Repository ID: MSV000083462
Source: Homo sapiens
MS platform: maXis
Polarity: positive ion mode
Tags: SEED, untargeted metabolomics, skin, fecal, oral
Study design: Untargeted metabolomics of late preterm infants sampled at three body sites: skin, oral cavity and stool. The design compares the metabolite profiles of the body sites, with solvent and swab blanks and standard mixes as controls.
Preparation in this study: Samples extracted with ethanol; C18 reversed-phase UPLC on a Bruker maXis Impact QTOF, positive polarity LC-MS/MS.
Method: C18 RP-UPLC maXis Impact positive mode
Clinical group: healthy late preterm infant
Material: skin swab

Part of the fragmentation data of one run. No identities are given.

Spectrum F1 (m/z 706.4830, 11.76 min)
{"ions": {"117.090": 3,"313.199": 3,"365.137": 6,"371.241": 3,"380.246": 4,"389.254": 4,"409.267": 6,"409.769": 3,"438.289": 6,"438.788": 3,"447.294": 6,"467.310": 8,"467.810": 4,"496.331": 5,"496.834": 4,"505.334": 5,"525.351": 4,"554.372": 3,"563.378": 4,"621.419": 4,"679.461": 6,"706.483": 100}}

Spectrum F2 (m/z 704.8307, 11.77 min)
{"ions": {"117.091": 36,"186.123": 42,"365.138": 67,"380.246": 65,"389.251": 84,"409.266": 85,"409.768": 39,"438.288": 100,"438.788": 52,"447.292": 80,"467.309": 91,"467.813": 38,"496.328": 60,"496.830": 56,"505.332": 72,"525.350": 58,"525.852": 35,"554.373": 37,"563.375": 61,"621.418": 69,"679.459": 84,"680.470": 33}}

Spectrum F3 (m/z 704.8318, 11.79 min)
{"ions": {"117.091": 56,"186.124": 48,"351.224": 46,"365.136": 67,"371.240": 43,"380.245": 68,"389.253": 78,"409.266": 99,"409.768": 46,"438.288": 85,"447.293": 92,"467.310": 100,"467.812": 51,"496.330": 75,"496.830": 48,"505.334": 80,"525.352": 65,"525.853": 42,"554.877": 41,"563.376": 72,"621.421": 71,"679.462": 91}}

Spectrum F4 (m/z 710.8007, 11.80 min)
{"ions": {"365.135": 24,"366.138": 6,"447.296": 3,"679.460": 4,"706.478": 4,"706.818": 18,"707.151": 100,"707.485": 60,"707.821": 21,"708.147": 7,"708.487": 5,"710.809": 4}}

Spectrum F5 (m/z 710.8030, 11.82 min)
{"ions": {"174.072": 4,"365.138": 20,"366.138": 6,"447.292": 3,"505.329": 3,"679.454": 4,"706.815": 21,"707.151": 100,"707.485": 60,"707.820": 23,"708.157": 7}}

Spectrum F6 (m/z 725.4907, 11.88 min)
{"ions": {"87.044": 7,"117.093": 7,"350.216": 6,"380.251": 7,"380.746": 6,"408.262": 10,"409.266": 10,"438.287": 10,"447.291": 7,"466.298": 6,"467.309": 6,"640.420": 5,"706.143": 6,"706.803": 7,"725.494": 100}}

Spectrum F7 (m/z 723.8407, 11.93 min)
{"ions": {"117.090": 30,"157.100": 29,"175.133": 27,"233.173": 31,"351.227": 34,"371.236": 27,"380.238": 41,"389.246": 41,"409.266": 36,"438.288": 100,"438.792": 44,"447.289": 39,"467.308": 50,"487.331": 27,"496.328": 41,"505.334": 60,"506.346": 29,"525.350": 41,"525.850": 41,"583.394": 28,"612.918": 62,"679.452": 66}}

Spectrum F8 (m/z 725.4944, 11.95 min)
{"ions": {"117.091": 5,"157.101": 6,"157.122": 4,"175.132": 5,"186.122": 8,"380.246": 7,"389.253": 4,"409.264": 4,"438.289": 11,"438.791": 8,"447.291": 5,"466.294": 3,"467.304": 8,"496.325": 4,"505.334": 4,"525.341": 5,"525.851": 4,"554.372": 3,"563.379": 5,"621.415": 8,"679.461": 6,"725.494": 100}}

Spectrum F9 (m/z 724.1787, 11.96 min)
{"ions": {"117.088": 56,"175.133": 52,"331.214": 35,"380.250": 61,"389.252": 66,"408.259": 34,"409.274": 59,"409.772": 60,"437.279": 43,"438.288": 88,"438.795": 52,"447.291": 56,"467.306": 100,"496.833": 54,"505.333": 37,"525.365": 36,"563.375": 73,"583.388": 28,"621.415": 41,"679.467": 58,"680.454": 29,"706.144": 28}}

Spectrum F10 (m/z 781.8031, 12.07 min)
{"ions": {"725.184": 4,"725.495": 80,"725.828": 100,"726.166": 69,"726.496": 33,"726.841": 14,"727.153": 4}}

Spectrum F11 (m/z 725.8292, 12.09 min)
{"ions": {"117.090": 2,"175.134": 2,"351.223": 1,"380.248": 2,"380.743": 1,"389.254": 1,"409.265": 3,"409.787": 1,"438.286": 2,"438.787": 1,"447.291": 2,"467.308": 2,"467.800": 1,"496.330": 1,"496.828": 1,"505.333": 1,"525.351": 2,"554.365": 1,"563.375": 1,"621.417": 1,"679.458": 2,"725.831": 100}}

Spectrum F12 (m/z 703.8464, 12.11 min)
{"ions": {"87.045": 13,"99.079": 15,"115.073": 23,"117.090": 39,"137.107": 10,"157.121": 20,"175.132": 40,"233.175": 13,"365.136": 100,"366.139": 12,"409.775": 11,"563.370": 10}}

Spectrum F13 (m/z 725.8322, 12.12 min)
{"ions": {"313.200": 1,"351.222": 1,"380.246": 2,"389.250": 1,"409.267": 2,"438.289": 3,"438.785": 1,"447.291": 1,"467.309": 2,"467.809": 1,"496.327": 1,"496.830": 1,"505.334": 1,"525.346": 2,"525.854": 1,"554.374": 1,"554.873": 1,"563.374": 1,"621.422": 1,"622.422": 1,"679.460": 1,"725.832": 100}}

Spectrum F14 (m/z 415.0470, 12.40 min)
{"ions": {"105.033": 34,"149.060": 100,"150.063": 11,"150.986": 10,"168.994": 6,"177.000": 4,"195.012": 10,"212.985": 13,"213.987": 4,"220.992": 3,"230.994": 7,"239.000": 24,"240.002": 4,"257.012": 3,"265.017": 7,"283.027": 26,"284.031": 5}}
